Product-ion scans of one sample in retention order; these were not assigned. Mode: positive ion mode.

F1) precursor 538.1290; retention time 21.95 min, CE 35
152.991	23
178.997	21
195.162	51
289.155	716
290.122	999
313.160	41
314.241	84
331.132	89
332.163	148
355.183	20
356.174	83
383.099	30
384.106	28
397.088	34
398.070	103
502.105	194
519.304	50
520.050	336

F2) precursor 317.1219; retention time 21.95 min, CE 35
137.069	256
138.170	191
145.159	18
146.036	16
154.127	366
155.115	369
163.052	936
164.149	999
299.165	11

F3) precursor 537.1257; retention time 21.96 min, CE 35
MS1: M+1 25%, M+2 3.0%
153.167	22
179.099	18
195.100	37
289.075	999
313.111	80
331.131	130
355.139	63
365.103	10
383.100	28
397.058	105
401.145	15
483.125	16
500.934	110
519.091	217

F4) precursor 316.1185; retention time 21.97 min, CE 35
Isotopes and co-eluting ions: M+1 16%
137.141	221
145.081	23
154.154	390
163.022	999

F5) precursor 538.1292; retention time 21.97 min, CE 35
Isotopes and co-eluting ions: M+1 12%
153.133	32
179.169	29
195.156	44
289.102	918
290.078	999
313.224	46
314.183	77
331.082	89
332.077	135
355.132	42
356.179	76
397.038	38
398.102	107
484.021	30
501.063	38
502.047	171
519.094	91
520.081	395

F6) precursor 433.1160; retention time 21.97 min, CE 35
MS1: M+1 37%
271.166	999
312.170	33
344.143	108
415.285	24
423.769	14

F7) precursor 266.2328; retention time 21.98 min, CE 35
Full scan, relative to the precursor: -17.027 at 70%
138.097	19
165.984	123
167.095	65
174.074	64
195.249	40
202.063	557
203.073	20
221.150	35
223.073	50
230.174	21
234.008	21
236.878	56
237.976	779
238.960	40
248.281	169
249.152	999
251.134	20
257.153	117

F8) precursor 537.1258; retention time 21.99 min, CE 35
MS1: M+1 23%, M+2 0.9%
153.063	19
179.156	17
195.010	31
289.060	999
313.176	73
331.179	124
355.181	58
365.020	11
383.077	37
397.188	88
483.119	12
501.075	91
519.063	204

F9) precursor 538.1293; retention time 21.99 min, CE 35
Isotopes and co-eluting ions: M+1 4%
153.089	33
179.104	31
195.054	39
289.154	795
290.118	999
313.076	39
314.072	88
331.088	85
332.199	146
356.209	76
383.068	26
384.171	25
397.151	41
398.146	147
484.106	32
502.143	164
519.505	89
520.120	277

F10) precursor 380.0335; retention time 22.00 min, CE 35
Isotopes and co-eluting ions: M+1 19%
311.942	999

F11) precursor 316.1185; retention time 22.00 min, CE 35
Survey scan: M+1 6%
137.104	235
145.148	19
154.110	393
163.059	999

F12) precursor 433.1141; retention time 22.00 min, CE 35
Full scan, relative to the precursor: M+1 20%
271.139	999
312.177	10
344.080	29

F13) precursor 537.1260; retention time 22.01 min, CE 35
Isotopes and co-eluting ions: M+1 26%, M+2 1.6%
153.161	13
179.094	24
195.091	27
289.082	999
313.169	73
331.158	124
355.087	66
383.103	37
397.085	98
401.095	11
483.051	11
501.061	102
519.024	189

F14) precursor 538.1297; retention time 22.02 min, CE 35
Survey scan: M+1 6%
153.108	26
195.059	41
196.124	25
289.088	799
290.141	999
313.067	37
314.090	75
331.085	88
332.189	152
355.126	34
356.241	85
380.192	24
384.104	35
397.215	38
398.131	134
501.945	207
519.087	78
520.037	358

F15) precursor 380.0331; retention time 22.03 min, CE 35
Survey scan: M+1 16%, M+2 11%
311.973	999

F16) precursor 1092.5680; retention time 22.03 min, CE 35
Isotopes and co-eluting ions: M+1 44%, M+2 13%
385.298	11
414.417	16
1003.322	20
1014.453	24
1032.447	999
1074.452	88

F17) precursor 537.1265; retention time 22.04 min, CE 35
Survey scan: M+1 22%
153.078	19
179.152	23
195.073	33
289.052	999
313.165	77
331.161	130
355.144	59
365.094	13
383.019	35
397.176	105
400.982	12
482.994	17
501.068	117
519.041	216

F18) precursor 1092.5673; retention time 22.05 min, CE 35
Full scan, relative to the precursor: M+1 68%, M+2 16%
385.342	11
1003.353	11
1014.619	16
1032.463	999
1074.504	85

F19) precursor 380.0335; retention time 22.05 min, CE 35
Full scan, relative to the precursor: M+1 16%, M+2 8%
311.933	999

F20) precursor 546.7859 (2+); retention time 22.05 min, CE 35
404.917	645
417.160	341
472.270	392
484.039	401
489.388	367
497.684	505
498.295	880
528.291	592
533.319	999
534.439	920
535.158	337
571.356	320
582.894	686
642.389	616
736.554	853
744.285	384
767.374	426
808.422	384

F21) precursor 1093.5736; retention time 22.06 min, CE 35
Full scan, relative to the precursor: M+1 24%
414.491	13
1004.421	15
1015.630	17
1032.693	215
1033.528	999
1075.056	24
1075.688	65

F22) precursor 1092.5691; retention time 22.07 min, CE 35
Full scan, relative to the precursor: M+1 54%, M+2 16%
385.373	12
414.446	12
576.482	13
1003.349	15
1014.505	19
1032.481	999
1074.608	83

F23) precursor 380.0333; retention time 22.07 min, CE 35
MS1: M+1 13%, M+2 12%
311.948	999

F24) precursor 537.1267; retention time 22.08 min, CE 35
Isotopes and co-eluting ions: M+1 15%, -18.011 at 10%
153.142	16
179.075	19
195.089	27
251.127	22
289.078	999
313.091	68
331.139	119
355.050	60
383.049	35
397.109	94
401.025	16
482.841	17
500.992	97
518.940	229

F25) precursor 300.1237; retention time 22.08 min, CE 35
145.055	156
169.866	63
170.815	75
179.016	137
185.898	74
206.785	150
217.113	118
243.033	111
244.099	148
257.000	254
259.241	264
268.214	114
278.041	141
281.321	62
282.183	999
283.206	157
286.266	180
290.724	226

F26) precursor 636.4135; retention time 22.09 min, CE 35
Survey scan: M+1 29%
255.190	12
435.207	27
547.307	84
576.378	999
618.395	52

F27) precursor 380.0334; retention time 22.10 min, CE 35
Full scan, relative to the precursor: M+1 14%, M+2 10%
311.966	999

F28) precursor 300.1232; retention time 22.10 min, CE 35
147.004	137
179.043	96
179.990	312
201.196	106
214.088	99
243.070	107
244.125	99
254.159	223
254.935	111
256.030	100
257.273	230
272.141	233
274.926	205
278.293	503
282.167	999
282.976	256
286.148	327
290.731	223

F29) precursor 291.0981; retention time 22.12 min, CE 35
130.056	39
159.194	16
174.017	18
188.075	55
205.080	11
229.155	27
245.102	263
247.159	63
255.175	14
273.049	999

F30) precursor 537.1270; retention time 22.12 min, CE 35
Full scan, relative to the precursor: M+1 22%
153.056	14
195.099	26
250.990	78
289.020	999
313.209	50
331.112	113
355.069	50
379.286	18
383.138	23
385.035	17
397.055	85
414.991	10
482.872	11
500.921	83
519.000	291
527.167	12

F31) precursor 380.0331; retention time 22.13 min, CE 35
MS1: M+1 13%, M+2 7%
311.938	999

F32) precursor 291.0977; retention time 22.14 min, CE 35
130.114	37
159.048	18
174.043	14
188.102	47
229.199	33
245.107	236
247.160	57
255.185	10
273.019	999

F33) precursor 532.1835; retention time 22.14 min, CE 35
284.171	999
386.150	441
514.147	11

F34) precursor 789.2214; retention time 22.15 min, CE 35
234.136	89
249.190	48
251.123	999
273.119	193
297.025	31
315.113	64
339.092	51
363.154	30
381.037	70
397.043	17
401.259	24
502.998	21
521.124	55
523.156	43
538.875	89
609.214	17
659.857	48
771.256	62

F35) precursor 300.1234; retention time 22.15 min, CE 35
163.189	113
179.022	243
180.132	632
191.245	212
213.084	101
225.118	230
239.259	196
240.220	225
244.031	148
254.070	118
257.073	243
258.272	121
263.317	223
272.230	426
282.254	999
285.242	217
286.278	277
290.991	523

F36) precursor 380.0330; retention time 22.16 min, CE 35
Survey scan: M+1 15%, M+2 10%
311.935	999

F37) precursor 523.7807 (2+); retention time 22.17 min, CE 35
207.170	120
275.281	123
299.338	93
361.193	226
366.297	190
399.250	108
433.214	137
442.141	134
443.039	120
469.087	175
470.045	142
478.908	86
487.150	333
505.136	999
506.037	247
507.740	226
514.150	136
687.438	93

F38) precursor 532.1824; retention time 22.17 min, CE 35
284.185	999
386.157	432
514.305	11

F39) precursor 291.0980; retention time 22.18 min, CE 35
130.131	31
159.143	18
188.060	40
205.206	17
229.115	21
245.115	243
247.131	54
255.188	19
273.068	999

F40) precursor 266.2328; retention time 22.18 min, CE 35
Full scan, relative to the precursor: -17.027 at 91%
119.107	24
163.155	15
166.157	177
167.095	77
174.124	80
175.095	52
195.106	21
202.020	765
203.074	31
220.143	73
222.994	43
225.104	24
237.983	999
239.056	34
248.254	121
249.111	216
250.892	40
258.259	35

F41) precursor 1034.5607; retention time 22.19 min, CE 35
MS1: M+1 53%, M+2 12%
380.332	12
398.413	51
416.322	76
560.463	13
578.536	44
872.475	19
902.516	49
1016.512	999
1017.466	24

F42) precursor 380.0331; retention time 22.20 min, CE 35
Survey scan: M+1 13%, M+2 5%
311.991	999

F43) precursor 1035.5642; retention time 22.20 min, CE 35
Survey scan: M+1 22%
381.455	11
398.348	30
399.450	19
416.362	38
417.475	47
561.166	14
578.551	25
579.449	30
873.573	26
903.430	77
1016.897	89
1017.516	999
1018.563	11

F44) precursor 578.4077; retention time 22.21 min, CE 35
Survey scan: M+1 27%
255.207	150
273.220	23
330.183	15
435.202	11
560.367	999
561.352	43

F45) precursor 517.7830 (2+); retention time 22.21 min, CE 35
329.304	117
355.269	182
356.291	184
358.327	117
384.296	330
413.292	200
417.657	113
435.155	162
436.500	208
445.509	151
455.026	267
473.131	392
474.147	153
479.845	120
488.139	132
499.082	999
500.012	447
552.758	283

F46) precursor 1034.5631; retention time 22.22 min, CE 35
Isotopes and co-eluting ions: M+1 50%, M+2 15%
380.437	12
398.468	43
416.364	77
560.464	15
578.512	43
872.634	21
884.430	11
902.533	55
1016.500	999
1017.434	30

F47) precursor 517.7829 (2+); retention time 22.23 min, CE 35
253.381	232
269.229	234
273.261	202
337.595	184
352.860	177
355.341	999
388.241	235
428.310	278
436.960	459
452.704	250
463.491	185
470.634	316
473.368	238
481.162	258
495.455	326
496.612	335
499.196	758
500.160	259

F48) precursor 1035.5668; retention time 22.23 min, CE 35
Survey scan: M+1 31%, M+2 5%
398.424	19
399.393	19
416.457	38
417.471	51
561.401	11
578.432	13
579.425	19
873.507	23
902.842	18
903.496	46
1017.483	999
1018.497	13

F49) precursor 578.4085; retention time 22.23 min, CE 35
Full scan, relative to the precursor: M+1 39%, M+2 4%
255.225	145
273.225	15
560.411	999
561.391	31

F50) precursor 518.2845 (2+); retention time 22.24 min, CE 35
284.182	241
307.980	231
333.326	198
340.125	226
355.816	242
356.579	183
371.277	323
406.634	146
436.595	341
437.304	287
440.963	236
444.653	291
457.623	157
458.947	298
475.828	144
482.521	308
500.241	999
509.301	331

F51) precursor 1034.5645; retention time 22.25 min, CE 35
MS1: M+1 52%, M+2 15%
380.383	11
398.409	34
416.393	68
560.454	16
578.511	45
872.392	26
884.610	13
902.474	77
1016.485	999
1017.547	34

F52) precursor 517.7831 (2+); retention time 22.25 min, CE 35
217.224	309
233.175	301
338.747	341
355.212	332
356.190	812
396.221	481
418.185	299
431.311	232
436.316	287
457.030	469
459.083	819
473.101	573
481.420	246
499.348	999
500.135	539
552.962	252
602.304	342
738.520	237

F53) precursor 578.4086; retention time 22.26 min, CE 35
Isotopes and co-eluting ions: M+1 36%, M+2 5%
173.155	11
255.296	157
273.219	18
560.421	999
561.415	48

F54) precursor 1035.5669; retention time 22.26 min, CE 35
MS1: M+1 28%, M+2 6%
381.442	10
398.414	17
399.375	30
416.391	29
417.513	37
561.557	13
578.563	17
579.555	26
855.446	11
873.484	21
903.598	65
1017.457	999
1018.500	15

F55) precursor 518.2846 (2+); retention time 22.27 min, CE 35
147.946	236
178.443	172
179.175	276
258.936	182
308.194	750
312.435	288
315.031	169
356.214	493
371.129	364
389.131	229
427.972	471
458.039	233
459.009	999
473.972	305
480.340	241
482.158	221
500.126	680
508.754	486

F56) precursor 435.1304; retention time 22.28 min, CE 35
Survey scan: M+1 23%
273.054	999
417.000	13

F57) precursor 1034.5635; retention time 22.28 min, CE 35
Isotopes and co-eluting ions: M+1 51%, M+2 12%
380.282	13
398.439	49
416.328	67
560.523	18
578.507	66
740.499	12
872.380	16
902.585	51
1016.537	999
1017.588	22

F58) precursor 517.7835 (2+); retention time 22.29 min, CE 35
273.374	159
308.246	140
309.177	149
356.260	134
371.397	250
378.044	155
411.188	179
427.546	186
436.376	441
458.912	524
481.110	143
493.097	135
499.345	999
500.343	155
500.977	144
508.409	162
659.872	154
691.076	138

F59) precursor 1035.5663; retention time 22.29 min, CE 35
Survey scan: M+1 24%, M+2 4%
398.427	23
399.461	24
416.412	35
417.510	31
578.459	13
579.444	39
873.576	19
903.519	52
1016.932	83
1017.545	999

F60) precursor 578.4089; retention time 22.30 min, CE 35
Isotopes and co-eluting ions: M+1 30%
255.322	142
273.262	20
560.454	999
561.488	38

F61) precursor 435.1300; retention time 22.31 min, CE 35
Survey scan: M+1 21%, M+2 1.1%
273.130	999

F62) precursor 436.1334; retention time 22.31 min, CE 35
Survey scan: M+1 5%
273.101	411
274.059	999
418.166	11

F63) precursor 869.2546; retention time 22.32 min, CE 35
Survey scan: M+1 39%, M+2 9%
273.111	304
365.205	194
457.011	193
526.678	303
531.212	235
586.449	236
625.373	319
640.276	248
678.443	362
697.795	523
707.339	501
737.429	579
748.535	215
780.288	173
825.634	354
837.257	215
850.807	307
851.481	999

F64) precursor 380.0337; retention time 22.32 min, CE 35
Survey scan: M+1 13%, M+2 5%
311.901	999

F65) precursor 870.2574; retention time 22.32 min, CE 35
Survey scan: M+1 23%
315.229	289
371.276	365
442.840	310
526.723	556
545.534	680
546.378	470
593.535	515
601.219	416
603.350	557
664.561	327
690.324	397
707.650	999
708.561	498
788.702	545
790.222	337
826.315	821
838.299	476
852.608	958

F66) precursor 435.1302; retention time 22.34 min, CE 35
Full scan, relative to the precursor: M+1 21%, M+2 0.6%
273.079	999

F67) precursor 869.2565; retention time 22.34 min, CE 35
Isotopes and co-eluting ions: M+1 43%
369.147	402
510.484	205
585.268	239
597.575	236
603.308	198
617.463	166
625.361	240
705.792	277
706.849	944
727.420	143
746.994	703
751.491	145
770.392	186
793.945	307
816.336	200
825.059	432
841.193	569
851.613	999

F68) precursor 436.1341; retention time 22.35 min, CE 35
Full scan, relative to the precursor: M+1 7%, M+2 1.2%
273.080	448
274.093	999
418.012	13

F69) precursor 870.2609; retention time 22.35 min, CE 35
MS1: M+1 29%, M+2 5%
323.318	158
336.261	258
381.226	188
400.241	245
418.084	222
430.518	198
475.327	302
512.536	216
529.583	202
546.284	596
548.138	191
573.595	464
587.513	477
598.078	338
708.304	418
725.364	163
728.313	203
852.313	999

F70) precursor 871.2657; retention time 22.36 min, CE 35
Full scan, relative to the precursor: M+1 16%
319.182	400
400.241	267
433.267	170
571.325	145
573.323	121
578.817	103
586.607	367
601.729	174
673.129	111
691.605	186
709.226	999
738.113	190
742.286	204
793.539	125
826.039	107
836.412	135
840.043	157
852.340	116

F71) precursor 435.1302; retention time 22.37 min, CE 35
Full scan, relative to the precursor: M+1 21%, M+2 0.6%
273.105	999
417.075	13

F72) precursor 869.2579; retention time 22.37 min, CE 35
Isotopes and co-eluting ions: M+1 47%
297.137	171
373.662	139
544.457	575
565.055	204
575.228	589
583.494	170
620.130	288
632.289	135
707.246	405
736.391	172
756.613	182
767.473	245
772.804	999
783.199	604
823.287	610
825.470	673
837.377	300
851.288	748

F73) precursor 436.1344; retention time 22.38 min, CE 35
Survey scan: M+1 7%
273.166	537
274.120	999
418.162	15

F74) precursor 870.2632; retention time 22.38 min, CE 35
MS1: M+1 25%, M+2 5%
395.423	283
474.507	266
585.138	271
619.412	481
621.437	351
622.378	304
623.270	361
645.333	281
689.417	716
708.086	568
722.192	999
723.311	451
739.391	785
808.570	369
834.486	387
838.300	284
851.377	782
852.266	439

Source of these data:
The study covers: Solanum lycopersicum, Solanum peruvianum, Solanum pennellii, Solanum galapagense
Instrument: LTQ-FT (Thermo Fisher Scientific)
Sample: organism: Solanum pimpinellifolium; tissue: fruit; cultivar: LA1589
Dataset: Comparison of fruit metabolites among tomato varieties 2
